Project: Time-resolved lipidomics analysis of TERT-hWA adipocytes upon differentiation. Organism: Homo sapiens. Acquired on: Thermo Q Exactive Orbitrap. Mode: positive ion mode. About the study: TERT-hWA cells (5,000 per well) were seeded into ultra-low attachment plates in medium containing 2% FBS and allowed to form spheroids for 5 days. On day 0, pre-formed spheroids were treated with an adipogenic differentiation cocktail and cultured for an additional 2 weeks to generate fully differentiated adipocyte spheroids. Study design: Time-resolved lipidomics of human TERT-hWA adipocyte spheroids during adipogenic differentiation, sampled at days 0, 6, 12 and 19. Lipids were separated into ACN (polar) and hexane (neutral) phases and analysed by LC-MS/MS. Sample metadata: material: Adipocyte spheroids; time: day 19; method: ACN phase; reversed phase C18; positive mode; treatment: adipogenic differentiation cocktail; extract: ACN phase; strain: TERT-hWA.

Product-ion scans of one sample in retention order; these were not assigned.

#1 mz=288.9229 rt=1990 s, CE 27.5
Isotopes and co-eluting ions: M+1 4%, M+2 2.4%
         ProductMz  RelativeIntensity
           65.9891               1064
           90.9773              10000
           97.0066                403
          220.9352               1709

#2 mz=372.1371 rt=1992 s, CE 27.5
         ProductMz  RelativeIntensity
           75.9405               2712
           79.1103               2842
           89.0185               2947
           90.9773              10000
           97.0056               5317
           97.0085               8145
           98.9848               9492
          111.0527               2986
          164.9208               4080
          174.9929               4070
          327.0789               3630
          361.2184               3591

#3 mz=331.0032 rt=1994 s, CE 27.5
         ProductMz  RelativeIntensity
           59.0450                555
           67.1005                477
           80.9486               1647
           97.0072               1702
           98.9848              10000
          106.9486                606
          139.0756                533
          159.0423               1823
          174.9922               1035
          176.9898                732
          239.7935                472
          302.8683               2126
          319.7690                638

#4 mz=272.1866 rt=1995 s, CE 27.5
         ProductMz  RelativeIntensity
           66.0590               5220
           66.0609              10000
           73.0292               2737
           90.9774               9956
           97.0063               3975
          104.9837               1437
          147.1162               1464
          167.1067               1429
          195.1385               6904
          204.9580               1591
          206.1708               1752
          213.0695               1416
          237.1853               2125
          255.1598               2964

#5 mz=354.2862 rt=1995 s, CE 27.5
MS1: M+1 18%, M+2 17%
         ProductMz  RelativeIntensity
           59.0501               2267
           87.0449                901
           90.9774               2439
           97.0070               2986
          103.0760              10000
          164.9209               2561
          177.9634               1199
          198.1334                890
          205.1827               1106
          301.1843               1148
          329.7444               1044

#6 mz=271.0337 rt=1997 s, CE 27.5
         ProductMz  RelativeIntensity
           71.0120               4746
           97.0062               9416
          135.0035              10000
          158.8222               4507
          159.0213               6550
          164.9212               8730
          184.1203               5130
          228.9240               9903
          254.1139               5752

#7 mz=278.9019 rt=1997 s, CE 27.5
         ProductMz  RelativeIntensity
           57.0708               1500
           80.9486               3704
           90.9773                403
           97.0068                669
          149.0237               5786
          158.9129                400
          164.9210              10000
          180.8951                651
          191.0707                800
          209.0814               1050
          219.0569                344

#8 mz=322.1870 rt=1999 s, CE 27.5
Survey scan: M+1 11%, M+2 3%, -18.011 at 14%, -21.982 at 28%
         ProductMz  RelativeIntensity
           59.0382               1802
           90.9775               2139
           97.0077               7720
          180.8946              10000
          181.1443               2206
          187.0974               2520
          212.9391               2200
          212.9857               2095
          214.2264               2058
          256.8752               2382
          276.9136               2158

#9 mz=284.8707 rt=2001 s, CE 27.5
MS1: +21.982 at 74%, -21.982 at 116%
         ProductMz  RelativeIntensity
           80.9486                350
          164.9209              10000

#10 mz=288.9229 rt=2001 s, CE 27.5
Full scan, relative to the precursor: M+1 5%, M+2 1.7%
         ProductMz  RelativeIntensity
           65.9398               1344
           90.9773              10000
           97.0075                439
          220.9349               1848

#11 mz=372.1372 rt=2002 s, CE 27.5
         ProductMz  RelativeIntensity
           69.9370               2349
           90.9773               7607
           97.0059               6851
           97.0092               3726
           98.9848              10000
          135.1299               2571
          140.8729               2491
          164.9210               2974
          174.9929               3481
          221.9188               2979
          271.8921               2484
          302.7465               2559
          327.0798               3691

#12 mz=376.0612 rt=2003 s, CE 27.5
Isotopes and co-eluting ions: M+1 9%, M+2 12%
         ProductMz  RelativeIntensity
           61.0074               3232
           83.9777               3342
           90.0242               2781
           97.0070              10000
           99.0453               3176
          153.1830               3174
          164.9210               5020
          200.9480               3101
          201.2516               3721
          242.7557               3740
          321.2347               3813
